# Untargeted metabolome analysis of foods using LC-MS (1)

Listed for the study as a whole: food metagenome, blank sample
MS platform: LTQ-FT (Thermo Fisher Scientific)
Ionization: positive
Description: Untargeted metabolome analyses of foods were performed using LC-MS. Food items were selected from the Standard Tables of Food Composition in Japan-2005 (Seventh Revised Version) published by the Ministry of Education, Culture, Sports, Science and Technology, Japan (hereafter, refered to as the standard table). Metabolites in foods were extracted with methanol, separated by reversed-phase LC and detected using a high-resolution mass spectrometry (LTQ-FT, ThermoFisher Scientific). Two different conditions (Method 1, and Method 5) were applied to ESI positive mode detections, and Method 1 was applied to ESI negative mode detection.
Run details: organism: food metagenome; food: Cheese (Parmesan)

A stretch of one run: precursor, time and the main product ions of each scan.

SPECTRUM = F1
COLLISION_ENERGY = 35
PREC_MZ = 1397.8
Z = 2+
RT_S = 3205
Product m/z	I(rel)
1094.8	201
1151.8	347
1152.8	425
1178.5	249
1206.5	208
1283.6	999
1334.6	352
1335.6	379
1336.6	198
1340.1	935
1461.0	384
1462.0	562
1463.1	333
1591.0	270
1644.8	270
1645.9	238
1701.7	240
1719.1	197
1882.1	287
1883.2	194
1950.5	643
1980.2	204

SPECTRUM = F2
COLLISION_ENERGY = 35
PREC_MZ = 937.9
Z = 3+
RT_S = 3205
Product m/z	I(rel)
898.8	78
924.6	73
975.4	39
1004.0	35
1858.6	66
1914.3	53
1915.8	42
1923.7	34
1925.9	46
1935.1	999
1938.5	144
1939.4	74
1956.2	37
1963.3	42
1967.8	188
1973.8	87
1975.1	209
1977.3	142
1983.0	217
1986.1	36
1988.6	176
1997.9	37

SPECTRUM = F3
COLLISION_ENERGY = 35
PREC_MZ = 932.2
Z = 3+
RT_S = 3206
Product m/z	I(rel)
822.8	219
851.6	214
894.3	983
1028.2	376
1028.9	241
1179.3	306
1284.5	615
1882.2	328
1897.0	608
1917.7	222
1939.5	842
1944.0	225
1967.3	208
1968.8	999
1973.1	393
1975.1	267
1980.1	231
1982.2	394
1984.7	306
1985.9	217
1990.1	428
1997.7	258

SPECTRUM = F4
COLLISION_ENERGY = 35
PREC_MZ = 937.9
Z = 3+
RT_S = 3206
Product m/z	I(rel)
739.5	37
830.6	43
1055.6	49
1890.3	36
1897.7	60
1905.6	142
1915.1	42
1921.4	31
1928.0	107
1934.2	77
1938.3	76
1963.8	40
1965.9	52
1970.8	40
1972.7	80
1976.6	36
1989.8	214
1990.6	40
1993.3	999
1997.0	304
1997.6	34
1999.6	163

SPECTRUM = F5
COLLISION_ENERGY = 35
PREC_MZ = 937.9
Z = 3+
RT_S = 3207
Product m/z	I(rel)
898.9	184
1726.3	156
1818.7	354
1856.2	71
1898.1	87
1904.8	74
1942.4	84
1947.3	81
1948.7	81
1962.4	546
1964.0	181
1966.2	182
1971.3	191
1972.6	999
1973.5	410
1980.5	193
1982.4	139
1989.0	130
1990.6	77
1992.0	117
1993.5	391
1994.9	122

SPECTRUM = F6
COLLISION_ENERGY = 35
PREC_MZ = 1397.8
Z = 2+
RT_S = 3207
Product m/z	I(rel)
1095.7	284
1151.8	508
1152.9	535
1153.7	243
1178.6	364
1283.9	999
1334.6	355
1335.6	629
1336.7	460
1340.3	994
1340.9	298
1460.9	479
1462.0	837
1463.0	628
1591.0	367
1592.0	257
1644.8	391
1645.8	320
1701.9	262
1719.0	227
1882.2	374
1883.2	338

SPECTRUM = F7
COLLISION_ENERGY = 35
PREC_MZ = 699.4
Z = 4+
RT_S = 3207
Product m/z	I(rel)
539.2	72
642.0	71
668.1	376
670.3	999
671.9	59
672.7	144
731.0	229
731.6	119
785.6	96
795.4	62
801.2	78
822.6	191
851.0	206
855.6	537
859.6	115
893.3	812
914.4	145
1027.3	155
1177.8	117
1334.6	78
1930.3	71
1986.4	86

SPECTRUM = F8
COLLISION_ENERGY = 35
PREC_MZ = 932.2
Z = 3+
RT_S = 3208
Product m/z	I(rel)
634.5	126
894.3	669
898.7	121
1028.9	313
1179.3	420
1284.6	294
1816.6	191
1906.7	206
1934.5	401
1938.8	233
1955.5	196
1957.5	453
1959.9	152
1964.8	432
1969.5	191
1972.1	402
1974.9	999
1976.6	602
1985.4	180
1990.0	492
1992.3	747
1993.5	118

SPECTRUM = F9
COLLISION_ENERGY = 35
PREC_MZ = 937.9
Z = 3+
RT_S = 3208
Product m/z	I(rel)
900.6	50
918.6	45
1069.1	51
1757.4	48
1759.0	90
1893.0	109
1914.7	59
1921.1	601
1945.5	43
1955.1	999
1963.4	77
1966.6	49
1972.8	188
1973.4	65
1974.6	53
1977.6	143
1979.6	118
1983.3	239
1984.7	465
1992.4	106
1995.5	60
1998.1	68

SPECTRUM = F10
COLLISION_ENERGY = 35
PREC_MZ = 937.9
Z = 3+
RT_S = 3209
Product m/z	I(rel)
968.4	144
1818.1	107
1854.1	105
1881.4	105
1902.7	108
1907.5	104
1916.0	345
1934.8	122
1943.6	999
1951.7	137
1956.6	417
1967.8	303
1969.3	112
1975.6	127
1978.4	143
1979.1	232
1981.2	119
1984.2	162
1985.8	840
1988.5	617
1991.6	838
1994.9	394

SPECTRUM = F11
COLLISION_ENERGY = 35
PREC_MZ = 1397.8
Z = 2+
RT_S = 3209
Product m/z	I(rel)
1151.8	417
1152.8	525
1153.8	193
1178.9	329
1206.6	207
1266.0	200
1283.8	922
1334.8	308
1335.6	405
1336.7	343
1340.4	999
1461.0	295
1462.0	716
1463.0	428
1591.0	296
1592.1	222
1644.8	346
1645.8	356
1702.0	199
1882.2	235
1883.2	312
1970.5	206

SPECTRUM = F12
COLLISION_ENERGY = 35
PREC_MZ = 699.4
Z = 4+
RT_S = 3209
Product m/z	I(rel)
576.4	84
665.8	59
668.2	221
670.2	999
671.4	65
672.5	92
731.1	273
785.5	90
795.6	101
801.4	70
818.0	88
822.5	242
850.9	109
855.6	419
893.3	760
914.5	139
921.6	59
1177.6	77
1334.7	60
1916.2	91
1982.6	70
1994.5	95

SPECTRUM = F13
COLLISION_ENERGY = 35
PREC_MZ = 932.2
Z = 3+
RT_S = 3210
Product m/z	I(rel)
766.7	87
823.7	116
856.5	88
894.4	573
1028.7	159
1178.5	83
1179.2	67
1179.9	143
1283.9	240
1284.6	226
1925.1	225
1949.5	146
1958.4	999
1962.0	678
1970.9	74
1977.5	165
1979.7	163
1984.9	80
1986.3	157
1990.0	113
1993.7	75
1998.9	77

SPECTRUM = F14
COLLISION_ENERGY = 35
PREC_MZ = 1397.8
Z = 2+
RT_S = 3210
Product m/z	I(rel)
1151.8	270
1152.8	404
1153.8	178
1178.5	289
1266.0	167
1283.9	737
1334.7	182
1335.6	466
1336.6	293
1340.4	999
1461.0	291
1462.0	622
1462.9	391
1591.1	179
1592.0	215
1644.7	297
1645.8	241
1701.9	144
1719.1	179
1720.1	156
1882.1	246
1883.1	266

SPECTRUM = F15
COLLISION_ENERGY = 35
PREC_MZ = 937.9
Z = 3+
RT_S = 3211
Product m/z	I(rel)
923.2	69
958.0	63
1071.6	59
1834.6	127
1848.9	55
1890.7	132
1909.7	128
1919.9	63
1944.0	120
1945.3	102
1955.7	999
1963.0	63
1966.5	61
1977.7	204
1982.0	97
1983.7	221
1984.9	175
1987.7	87
1994.9	97
1997.6	65
1999.2	69
2000.0	229

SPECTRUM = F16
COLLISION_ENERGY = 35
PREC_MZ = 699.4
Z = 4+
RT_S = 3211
Product m/z	I(rel)
616.2	64
668.0	288
670.2	999
671.1	66
672.6	186
731.1	299
785.6	62
795.7	103
801.1	104
818.1	70
822.4	170
851.1	156
855.5	503
859.7	137
864.6	76
893.3	751
914.4	212
921.6	102
1027.4	117
1177.9	154
1948.2	86
1998.9	350

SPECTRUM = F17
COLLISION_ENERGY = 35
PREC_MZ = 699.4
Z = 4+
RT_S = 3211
Product m/z	I(rel)
539.2	77
576.5	65
665.9	65
668.1	269
670.3	999
672.4	103
731.1	290
766.1	60
785.6	63
795.7	101
801.3	111
822.6	248
851.1	121
855.6	491
859.6	71
893.4	763
914.5	150
921.6	63
1027.0	62
1027.7	65
1178.4	64
1997.5	191

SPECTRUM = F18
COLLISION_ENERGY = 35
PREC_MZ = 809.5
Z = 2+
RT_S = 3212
Product m/z	I(rel)
473.3	412
572.4	59
743.9	83
751.5	15
792.5	10
867.5	19
947.6	17
1046.6	142
1127.7	63
1145.6	999

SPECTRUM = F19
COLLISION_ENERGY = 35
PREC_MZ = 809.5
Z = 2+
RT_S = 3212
Product m/z	I(rel)
363.8	78
433.5	165
473.3	910
504.5	175
514.0	69
572.6	145
583.4	223
604.8	128
664.5	306
715.8	158
749.7	95
793.5	250
890.7	453
902.7	552
1015.9	501
1017.3	164
1046.5	95
1102.6	82
1127.8	250
1145.7	999
1207.3	201
1526.1	96

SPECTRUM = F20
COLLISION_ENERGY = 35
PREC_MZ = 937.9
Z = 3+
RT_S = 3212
Product m/z	I(rel)
972.0	23
1006.4	58
1011.8	17
1127.1	35
1179.5	17
1870.8	18
1933.8	26
1939.8	53
1942.4	16
1948.0	35
1949.8	30
1967.8	45
1970.1	43
1974.2	28
1975.3	48
1976.0	33
1977.1	51
1985.4	18
1988.2	114
1992.8	625
1995.0	19
1998.3	999

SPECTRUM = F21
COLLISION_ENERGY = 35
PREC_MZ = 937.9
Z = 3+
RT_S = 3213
Product m/z	I(rel)
899.1	95
908.9	66
909.7	72
980.3	61
1026.9	79
1181.7	106
1238.3	59
1875.4	999
1882.6	115
1920.3	60
1931.6	80
1934.8	73
1950.9	84
1958.6	116
1970.9	137
1979.0	134
1983.8	139
1986.3	102
1992.4	77
1993.2	643
1995.5	304
1998.0	286

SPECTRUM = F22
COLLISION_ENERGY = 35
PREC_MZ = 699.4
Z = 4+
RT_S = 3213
Product m/z	I(rel)
539.2	100
576.4	76
642.0	85
665.7	77
667.8	240
670.2	999
672.5	127
731.1	295
785.5	152
801.2	103
822.4	195
851.0	230
855.6	461
893.2	960
914.6	231
1027.2	248
1077.5	79
1177.7	140
1282.7	76
1971.6	224
1973.4	132
1988.9	385

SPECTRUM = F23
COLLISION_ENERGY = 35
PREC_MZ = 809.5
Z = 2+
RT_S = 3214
Product m/z	I(rel)
439.2	51
455.4	32
473.4	258
482.5	45
583.5	77
598.2	165
613.9	13
626.8	16
655.4	37
670.7	93
675.9	15
679.4	30
744.1	72
791.6	64
792.7	51
857.3	76
1042.8	10
1046.8	171
1127.8	96
1145.6	999
1179.8	20

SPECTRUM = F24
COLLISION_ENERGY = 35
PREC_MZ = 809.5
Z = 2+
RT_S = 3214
Product m/z	I(rel)
333.4	89
374.3	76
409.8	67
413.0	37
451.2	174
473.4	990
512.6	103
533.5	34
566.4	82
651.1	44
701.4	363
781.8	133
792.6	155
851.8	31
1025.9	53
1046.4	364
1047.7	54
1127.8	278
1132.0	50
1145.6	999
1146.8	40
1242.9	47

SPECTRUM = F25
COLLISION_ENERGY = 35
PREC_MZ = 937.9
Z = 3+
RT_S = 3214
Product m/z	I(rel)
1009.9	42
1278.1	34
1858.4	248
1872.9	176
1910.6	474
1915.4	105
1927.7	143
1929.1	165
1930.3	301
1938.8	69
1939.6	200
1941.4	37
1949.2	42
1966.0	56
1967.7	517
1970.1	34
1971.5	34
1980.4	37
1984.8	53
1992.8	276
1994.5	999
1998.6	96

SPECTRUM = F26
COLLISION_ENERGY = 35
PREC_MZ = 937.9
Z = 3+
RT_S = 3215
Product m/z	I(rel)
878.2	52
898.8	87
908.9	100
984.4	72
1103.9	49
1174.4	57
1902.3	85
1917.2	503
1929.8	61
1940.4	196
1943.8	55
1949.3	154
1958.4	356
1968.0	706
1969.9	61
1971.1	999
1977.1	260
1983.7	64
1987.1	118
1989.7	285
1992.7	263
1999.9	86

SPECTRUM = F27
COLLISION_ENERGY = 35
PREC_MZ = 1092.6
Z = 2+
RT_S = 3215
Product m/z	I(rel)
1145.5	37
1727.6	34
1774.7	65
1819.1	81
1875.4	57
1879.0	40
1911.3	51
1913.5	212
1917.9	58
1928.4	52
1938.2	51
1940.7	62
1949.8	71
1966.5	32
1970.7	56
1980.3	317
1988.4	176
1990.4	31
1991.9	32
1995.7	999
1996.7	52
1999.2	75

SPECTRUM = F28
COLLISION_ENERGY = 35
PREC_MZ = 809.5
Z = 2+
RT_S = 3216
Product m/z	I(rel)
268.2	139
331.6	72
472.6	161
538.3	231
583.1	636
651.2	176
694.6	304
744.0	336
760.5	93
772.6	272
791.1	135
791.8	232
863.3	113
1061.8	65
1145.7	999
1536.3	93
1551.5	72

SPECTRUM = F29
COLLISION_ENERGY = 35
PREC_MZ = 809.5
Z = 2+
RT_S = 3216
Product m/z	I(rel)
314.1	19
473.4	477
474.6	16
572.3	66
650.7	23
698.9	12
735.0	10
741.8	16
742.7	22
744.0	105
767.2	26
793.4	16
947.5	11
968.9	16
987.2	17
1036.2	19
1046.6	143
1127.9	85
1128.7	11
1145.7	999
1147.0	38

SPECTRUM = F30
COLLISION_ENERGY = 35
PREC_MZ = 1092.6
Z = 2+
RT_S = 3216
Product m/z	I(rel)
1220.5	71
1879.3	999
1900.0	80
1928.6	67
1941.5	92
1942.3	141
1946.2	197
1947.7	960
1954.5	719
1961.6	416
1965.4	59
1966.4	96
1967.1	65
1981.2	352
1984.2	235
1984.9	838
1986.2	61
1987.1	122
1989.4	181
1991.1	118
1997.1	117
1998.9	682

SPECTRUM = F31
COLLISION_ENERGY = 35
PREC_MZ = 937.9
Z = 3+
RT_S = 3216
Product m/z	I(rel)
908.9	299
911.0	100
924.3	83
925.2	96
1121.5	90
1173.8	82
1922.1	106
1938.0	83
1944.7	197
1948.2	92
1955.6	90
1960.5	195
1966.3	111
1970.5	136
1979.3	136
1981.9	930
1983.1	127
1986.0	360
1990.7	999
1994.7	386
1997.2	528
1999.7	104

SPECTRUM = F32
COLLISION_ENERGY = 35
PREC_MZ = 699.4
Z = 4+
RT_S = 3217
Product m/z	I(rel)
668.1	346
670.2	999
670.8	75
672.7	211
731.2	315
765.9	68
785.7	76
801.3	129
822.6	309
850.9	156
855.6	402
859.7	117
893.3	822
914.5	153
1027.1	98
1027.7	86
1077.5	71
1334.7	72
1960.7	208
1982.0	94
1993.4	90
1995.7	121

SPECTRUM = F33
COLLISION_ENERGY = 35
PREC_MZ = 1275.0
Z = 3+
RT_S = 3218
Product m/z	I(rel)
1840.1	30
1891.5	47
1920.4	29
1932.6	86
1955.2	124
1956.0	94
1960.6	60
1966.1	65
1967.0	37
1968.4	60
1973.2	521
1976.3	62
1981.5	221
1986.3	94
1988.0	987
1988.8	54
1993.9	44
1995.7	25
1997.5	23
1998.2	38
1998.9	90
1999.8	999

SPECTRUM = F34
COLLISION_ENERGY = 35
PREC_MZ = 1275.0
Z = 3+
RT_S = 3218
Product m/z	I(rel)
1803.4	174
1843.7	542
1859.4	319
1879.2	385
1882.3	589
1897.6	360
1916.8	624
1919.1	104
1950.3	471
1964.0	273
1964.8	104
1965.6	155
1970.0	109
1976.3	465
1977.3	107
1983.1	230
1984.4	264
1987.3	102
1990.6	432
1993.3	109
1995.4	114
1998.6	999

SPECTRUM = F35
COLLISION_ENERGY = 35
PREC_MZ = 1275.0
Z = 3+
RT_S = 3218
Product m/z	I(rel)
1226.3	76
1780.5	134
1784.2	105
1854.4	236
1896.0	116
1902.1	111
1908.7	93
1921.1	90
1929.1	100
1937.1	92
1948.1	246
1950.4	247
1953.6	132
1964.4	250
1973.1	152
1976.8	74
1978.1	559
1980.8	550
1985.3	123
1986.3	283
1992.4	999
1995.6	308

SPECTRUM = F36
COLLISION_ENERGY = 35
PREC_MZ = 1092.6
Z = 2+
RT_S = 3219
Product m/z	I(rel)
1027.1	161
1039.8	502
1127.7	212
1145.7	512
1727.8	141
1817.2	81
1851.1	381
1858.4	91
1926.6	269
1931.1	463
1951.8	117
1957.1	684
1965.4	93
1969.1	92
1973.6	137
1977.9	318
1981.4	108
1983.4	94
1986.2	93
1990.0	220
1992.2	100
1997.1	999

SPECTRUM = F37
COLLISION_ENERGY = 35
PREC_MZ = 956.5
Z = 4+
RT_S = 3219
Product m/z	I(rel)
868.0	602
868.6	204
908.6	153
912.2	101
914.7	130
918.7	178
919.4	409
922.9	358
933.7	224
1012.3	95
1020.4	95
1032.7	317
1056.9	88
1057.7	275
1383.6	125
1384.3	109
1734.9	88
1974.5	247
1976.1	176
1993.9	654
1995.5	999
1997.6	182

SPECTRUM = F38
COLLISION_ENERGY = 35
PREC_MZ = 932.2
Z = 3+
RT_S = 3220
Product m/z	I(rel)
731.1	86
742.5	123
766.0	116
822.4	295
850.9	185
855.5	95
893.1	999
898.7	142
949.0	83
1027.2	509
1094.7	173
1151.9	231
1177.7	692
1282.7	699
1334.8	135
1700.9	109
1967.8	120
1980.6	113
1986.9	151
1996.7	148
1998.2	91
1999.9	420

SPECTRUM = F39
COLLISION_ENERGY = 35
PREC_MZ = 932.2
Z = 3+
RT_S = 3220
Product m/z	I(rel)
730.9	79
742.5	127
765.8	112
822.4	214
851.0	160
855.6	130
893.3	999
894.4	62
898.7	173
949.0	84
1027.3	460
1055.9	78
1094.7	127
1095.9	67
1151.8	151
1152.7	67
1177.9	696
1283.0	872
1334.6	110
1530.7	76
1700.9	81
1982.2	266

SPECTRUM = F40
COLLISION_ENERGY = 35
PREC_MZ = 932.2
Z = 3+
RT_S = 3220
Product m/z	I(rel)
1053.3	84
1824.6	84
1855.3	111
1881.5	204
1899.2	860
1904.8	120
1908.9	109
1938.9	86
1954.5	101
1976.0	118
1976.9	138
1978.5	65
1982.0	665
1982.8	152
1984.7	89
1985.8	751
1986.5	582
1987.7	999
1990.1	86
1991.7	90
1995.9	434
1998.8	69

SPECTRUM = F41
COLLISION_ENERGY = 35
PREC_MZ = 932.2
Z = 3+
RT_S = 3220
Product m/z	I(rel)
730.9	57
742.4	140
765.9	78
822.4	171
823.1	71
851.0	130
855.8	139
884.1	53
893.5	999
898.7	116
899.8	54
949.1	107
1027.1	278
1027.8	221
1094.8	90
1151.8	131
1152.9	64
1177.6	197
1178.3	394
1283.1	630
1283.9	70
1334.6	96

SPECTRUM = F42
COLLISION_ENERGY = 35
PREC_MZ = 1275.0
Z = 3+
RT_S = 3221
Product m/z	I(rel)
1845.8	132
1857.7	129
1880.9	201
1895.7	137
1896.7	155
1931.8	765
1950.7	139
1954.7	203
1958.5	223
1965.2	281
1968.0	333
1970.9	152
1973.1	434
1976.4	139
1980.7	548
1987.6	308
1989.2	861
1990.7	363
1992.6	194
1993.3	309
1994.7	999
1996.2	125

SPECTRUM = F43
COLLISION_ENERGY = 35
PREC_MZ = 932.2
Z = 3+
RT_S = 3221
Product m/z	I(rel)
547.9	128
731.1	122
742.3	122
765.8	198
822.4	200
850.9	175
855.5	321
893.2	999
898.7	155
914.6	88
1027.2	618
1094.8	121
1151.8	214
1177.7	669
1282.8	919
1334.7	217
1700.7	127
1881.7	150
1893.6	77
1963.4	376
1968.4	620
1973.3	80

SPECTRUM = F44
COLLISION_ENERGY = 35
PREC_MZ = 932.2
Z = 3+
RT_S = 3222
Product m/z	I(rel)
731.0	68
742.5	105
766.1	89
822.4	169
823.0	77
851.1	201
855.5	96
893.3	999
898.7	128
949.2	94
1027.3	583
1094.7	158
1151.9	176
1177.8	719
1283.0	827
1334.5	107
1643.7	65
1953.6	154
1972.0	97
1977.4	147
1993.8	183
1997.8	158

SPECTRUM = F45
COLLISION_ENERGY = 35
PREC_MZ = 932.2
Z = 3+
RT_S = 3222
Product m/z	I(rel)
831.6	55
1056.0	66
1841.6	97
1852.7	48
1871.0	55
1873.9	56
1907.3	249
1918.1	57
1934.5	55
1938.7	410
1945.6	51
1948.1	34
1950.1	134
1952.4	42
1953.9	52
1957.0	387
1965.3	304
1969.1	247
1986.3	999
1992.5	63
1995.7	256
1997.4	97

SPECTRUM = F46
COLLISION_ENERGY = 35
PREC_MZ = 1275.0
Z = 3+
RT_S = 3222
Product m/z	I(rel)
1890.5	183
1901.0	344
1914.1	144
1927.5	689
1936.7	695
1939.1	999
1943.7	308
1953.5	218
1955.2	238
1959.1	661
1963.3	237
1966.4	369
1969.0	233
1970.3	137
1972.2	603
1972.9	217
1977.5	226
1983.9	955
1993.0	639
1994.6	400
1998.8	488
1999.6	231

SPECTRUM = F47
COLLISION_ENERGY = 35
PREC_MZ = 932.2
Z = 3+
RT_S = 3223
Product m/z	I(rel)
547.8	64
576.6	55
742.5	107
766.1	112
822.4	200
823.0	104
850.9	97
851.7	79
855.8	153
893.4	999
898.6	120
914.5	71
1027.4	429
1094.7	98
1151.8	129
1152.8	81
1178.0	609
1283.1	661
1283.9	125
1334.7	74
1643.7	60
1995.2	60

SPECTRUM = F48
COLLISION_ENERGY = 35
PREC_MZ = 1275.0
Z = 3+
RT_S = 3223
Product m/z	I(rel)
1894.9	118
1898.5	102
1904.4	244
1919.9	197
1944.7	441
1945.4	94
1951.8	618
1955.6	144
1958.7	137
1963.7	461
1967.4	999
1976.3	102
1977.3	104
1980.2	363
1980.9	138
1984.2	311
1985.2	112
1992.3	353
1994.3	215
1997.6	98
1999.3	80
2000.0	183

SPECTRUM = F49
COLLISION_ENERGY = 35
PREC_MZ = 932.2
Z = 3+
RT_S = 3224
Product m/z	I(rel)
892.9	142
893.5	127
1027.1	136
1177.7	88
1282.7	58
1283.3	91
1840.6	85
1925.9	73
1933.0	118
1952.4	65
1959.0	999
1961.5	858
1962.6	138
1964.1	547
1967.1	105
1969.9	123
1971.2	166
1974.1	127
1989.1	117
1995.9	237
1996.9	87
1997.7	182

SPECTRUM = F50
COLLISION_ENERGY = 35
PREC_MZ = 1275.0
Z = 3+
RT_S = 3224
Product m/z	I(rel)
1057.5	287
1225.7	219
1334.5	212
1383.8	398
1513.9	267
1895.9	393
1906.1	366
1917.0	225
1936.1	200
1945.6	480
1948.5	288
1953.8	205
1955.5	521
1961.0	200
1963.6	450
1965.2	241
1970.0	269
1976.8	270
1982.6	249
1984.1	527
1987.0	999
1995.6	745

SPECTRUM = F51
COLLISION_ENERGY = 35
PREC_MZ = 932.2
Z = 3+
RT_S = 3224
Product m/z	I(rel)
441.3	71
548.1	81
742.4	135
765.8	109
822.3	225
851.0	224
855.6	111
893.3	999
898.6	130
949.2	72
1027.1	324
1027.7	179
1094.8	201
1151.7	187
1177.5	112
1178.1	754
1283.0	844
1334.6	107
1700.7	93
1960.4	84
1975.5	75
1995.4	215

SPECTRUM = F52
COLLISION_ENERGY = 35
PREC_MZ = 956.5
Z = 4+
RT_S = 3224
Product m/z	I(rel)
1834.4	91
1869.3	90
1881.1	73
1911.5	199
1948.7	911
1954.5	211
1962.2	68
1963.4	137
1964.7	56
1966.7	62
1967.7	64
1971.0	271
1975.8	57
1978.0	925
1979.2	165
1981.8	82
1986.4	83
1993.6	983
1994.6	999
1996.3	122
1998.8	173
1999.7	57

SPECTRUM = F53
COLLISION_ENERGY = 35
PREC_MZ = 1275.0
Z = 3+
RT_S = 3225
Product m/z	I(rel)
1306.8	55
1847.1	59
1887.3	68
1919.9	429
1923.0	999
1926.1	63
1927.0	346
1929.6	207
1942.0	69
1953.6	120
1957.3	244
1963.1	258
1970.5	121
1974.7	295
1977.1	653
1981.4	596
1985.1	165
1987.4	56
1988.0	240
1989.4	183
1993.1	380
1997.6	231

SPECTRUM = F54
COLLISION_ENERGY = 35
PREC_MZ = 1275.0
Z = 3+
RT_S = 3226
Product m/z	I(rel)
1057.7	292
1058.6	170
1375.2	129
1384.0	839
1675.5	138
1734.9	212
1736.0	166
1810.2	135
1855.7	221
1885.0	506
1903.5	130
1926.6	143
1930.4	534
1932.8	174
1948.8	548
1954.0	191
1958.6	143
1966.3	208
1975.7	310
1990.9	248
1995.6	454
1998.1	999

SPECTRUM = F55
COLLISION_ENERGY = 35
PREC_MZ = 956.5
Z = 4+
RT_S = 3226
Product m/z	I(rel)
918.9	91
922.9	79
1826.9	164
1851.3	61
1877.9	120
1905.0	203
1913.0	200
1940.8	296
1943.5	94
1951.3	115
1955.1	61
1969.2	999
1975.7	80
1979.4	88
1986.0	754
1987.3	307
1990.2	210
1994.2	163
1995.9	99
1996.7	136
1998.7	138
2000.0	260

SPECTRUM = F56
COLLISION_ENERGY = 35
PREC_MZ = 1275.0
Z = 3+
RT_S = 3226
Product m/z	I(rel)
1032.6	240
1057.6	572
1058.5	313
1059.7	87
1225.9	230
1375.2	117
1384.3	999
1385.1	140
1666.7	157
1675.6	131
1734.9	362
1735.9	291
1946.4	190
1947.4	199
1954.3	98
1966.0	191
1968.5	90
1972.0	95
1984.1	157
1988.6	110
1991.7	206
1999.6	372

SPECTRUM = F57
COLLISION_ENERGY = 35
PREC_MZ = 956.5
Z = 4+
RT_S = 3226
Product m/z	I(rel)
868.0	260
908.4	60
914.8	76
919.2	204
920.2	88
922.7	93
933.9	69
986.2	79
1032.6	113
1055.1	108
1057.8	61
1824.2	72
1830.5	129
1941.9	141
1958.2	76
1971.0	79
1973.9	323
1976.6	292
1985.0	93
1985.8	271
1989.0	70
1998.0	999

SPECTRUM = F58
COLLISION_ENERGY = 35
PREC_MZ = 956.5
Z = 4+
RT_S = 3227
Product m/z	I(rel)
919.1	75
1269.6	72
1844.0	121
1852.9	269
1862.0	114
1916.7	70
1934.1	65
1937.4	232
1940.7	999
1947.0	80
1956.6	65
1958.9	69
1961.5	89
1964.4	774
1968.4	75
1971.4	271
1974.5	145
1978.3	124
1981.4	86
1988.5	77
1994.4	111
1997.9	246

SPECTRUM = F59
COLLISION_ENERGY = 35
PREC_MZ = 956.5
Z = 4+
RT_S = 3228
Product m/z	I(rel)
868.3	526
919.5	739
923.1	502
971.0	143
1032.6	199
1055.7	159
1057.6	199
1058.7	164
1063.1	102
1384.3	176
1899.5	191
1924.7	238
1938.4	999
1950.0	282
1960.0	106
1965.1	154
1966.0	149
1969.9	980
1974.8	101
1979.7	597
1988.4	617
1992.8	344

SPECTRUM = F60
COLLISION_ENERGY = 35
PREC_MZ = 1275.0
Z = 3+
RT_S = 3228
Product m/z	I(rel)
1032.6	201
1057.7	437
1058.6	502
1226.0	264
1334.8	253
1375.3	230
1384.1	999
1384.8	758
1734.9	396
1735.9	294
1876.4	459
1882.0	272
1895.9	726
1904.1	558
1915.1	760
1922.2	750
1965.2	208
1970.5	782
1977.3	460
1988.5	910
1996.4	659
1999.7	718

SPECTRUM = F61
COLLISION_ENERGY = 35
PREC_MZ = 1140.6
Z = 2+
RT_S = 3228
Product m/z	I(rel)
491.4	75
570.3	34
641.4	52
735.5	384
806.4	598
905.5	42
1052.5	64
1058.1	67
1081.7	44
1199.6	43
1228.8	38
1375.8	108
1456.8	30
1474.8	999
1475.9	69
1527.9	37
1545.9	843
1546.8	55
1790.0	201
1950.4	32
1989.1	83
1998.7	32

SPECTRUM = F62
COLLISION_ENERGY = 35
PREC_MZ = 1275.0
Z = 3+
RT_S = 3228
Product m/z	I(rel)
1196.9	155
1853.2	238
1878.6	147
1885.5	138
1915.9	159
1921.3	175
1923.4	172
1935.6	171
1940.9	341
1948.7	205
1953.6	181
1954.4	884
1955.9	311
1957.9	150
1958.9	372
1961.7	743
1968.3	290
1970.9	209
1981.4	342
1988.3	716
1994.1	141
1997.9	999

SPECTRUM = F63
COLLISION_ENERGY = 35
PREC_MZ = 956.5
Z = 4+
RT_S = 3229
Product m/z	I(rel)
868.1	999
919.2	559
920.5	275
921.5	175
922.8	716
933.6	384
1032.8	530
1055.1	195
1057.6	545
1334.7	166
1383.5	168
1735.1	185
1893.7	372
1898.2	194
1940.8	195
1951.7	187
1954.2	295
1967.7	334
1972.0	212
1981.9	182
1997.9	290
1999.8	249
